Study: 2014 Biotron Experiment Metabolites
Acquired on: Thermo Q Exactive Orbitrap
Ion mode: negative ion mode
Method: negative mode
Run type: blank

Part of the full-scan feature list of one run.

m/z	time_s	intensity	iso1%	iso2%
112.9724	300	1.8e4	-	-
274.8856	301	2.6e4	-	-
294.8302	301	1.6e4	-	-
202.9608	301	1.8e4	-	-
440.8873	301	1.7e4	-	-
144.9917	302	1.7e4	-	-
100.9333	302	1.4e5	-	-
324.9075	302	1.8e4	-	-
129.9364	303	1.1e5	-	-
102.9332	303	2.1e4	-	-
133.0143	303	1.6e4	-	-
171.9316	303	1.8e4	-	-
328.8935	303	3.1e4	-	-
189.8889	304	2.1e4	-	-
161.8940	304	1.9e4	-	-
338.8592	304	2.0e4	-	-
92.0066	305	1.2e5	-	-
256.8998	305	7.3e4	-	-
200.9131	305	2.0e4	-	-
148.9388	305	2.0e4	-	-
306.9256	305	8.0e4	-	-
102.9332	306	2.3e4	-	-
136.8917	307	1.9e4	-	-
100.9333	307	1.4e5	-	-
146.9235	308	1.6e5	-	-
176.9359	308	1.1e5	-	-
228.9598	308	5.8e4	-	-
236.9297	308	2.5e4	-	-
232.9743	308	2.0e4	-	-
84.9902	308	7.6e4	-	-
190.9044	308	1.8e4	-	-
128.9805	309	2.9e4	-	-
188.8877	310	1.8e4	-	-
256.9549	310	1.7e4	-	-
118.9268	311	9.5e4	-	-
284.9170	311	2.1e4	-	-
291.8834	311	1.7e4	-	-
102.9332	311	1.9e4	-	-
327.9059	311	1.6e4	-	-
89.9908	312	1.3e5	-	-
322.8977	312	8.0e4	-	-
312.9421	312	1.0e5	6	-
254.8846	312	4.2e4	-	-
196.9208	312	8.4e4	-	-
259.9184	312	1.7e4	-	-
75.0081	313	7.1e4	-	-
322.8716	313	2.3e4	-	-
218.9458	313	9.5e4	-	-
186.9648	313	4.5e4	-	-
290.9344	313	2.7e4	-	-
110.0245	313	1.8e4	-	-
178.9037	313	1.8e4	-	-
222.9473	313	1.6e4	-	-
110.9698	313	1.7e5	-	-
146.9235	313	1.4e5	-	-
224.9627	313	6.6e4	-	-
202.9411	313	2.2e4	-	-
300.8899	313	2.0e4	-	-
134.9935	314	1.9e4	-	-
268.9522	314	3.6e4	-	-
317.8949	314	2.1e4	-	-
232.9315	314	1.9e4	-	-
308.9132	315	3.9e4	-	-
342.8717	315	2.5e4	-	-
128.0354	315	1.9e4	-	-
231.8943	315	1.7e4	-	-
98.9065	315	1.6e4	-	-
424.9192	315	2.9e4	-	-
102.9332	315	2.2e4	-	-
117.9862	315	1.7e4	-	-
100.9333	316	1.2e5	-	-
146.9610	316	8.9e4	-	-
78.9585	316	2.8e4	-	-
112.9822	316	2.8e4	-	-
141.0306	316	1.7e4	-	-
208.9466	316	4.0e4	-	-
85.0038	316	1.8e4	-	-
260.8731	317	1.8e4	-	-
249.9186	317	1.7e4	-	-
118.9268	317	9.7e4	-	-
152.9585	317	5.7e4	-	-
178.9576	317	4.6e4	-	-
186.9174	317	2.4e4	-	-
236.9296	318	2.3e4	-	-
318.8291	318	1.9e4	-	-
88.9656	318	2.1e4	-	-
154.9960	319	1.7e4	-	-
359.8708	319	1.7e4	-	-
118.0298	319	1.8e4	-	-
219.0511	320	1.7e4	-	-
114.9339	320	1.4e5	-	-
443.8304	320	1.8e4	-	-
524.8478	321	2.0e4	-	-
129.0194	321	2.0e4	-	-
208.9346	321	1.8e4	-	-
146.9235	322	1.4e5	-	-
92.0066	322	1.3e5	-	-
329.8383	322	2.4e4	-	-
266.8476	322	2.0e4	-	-
75.0081	322	7.2e4	-	-
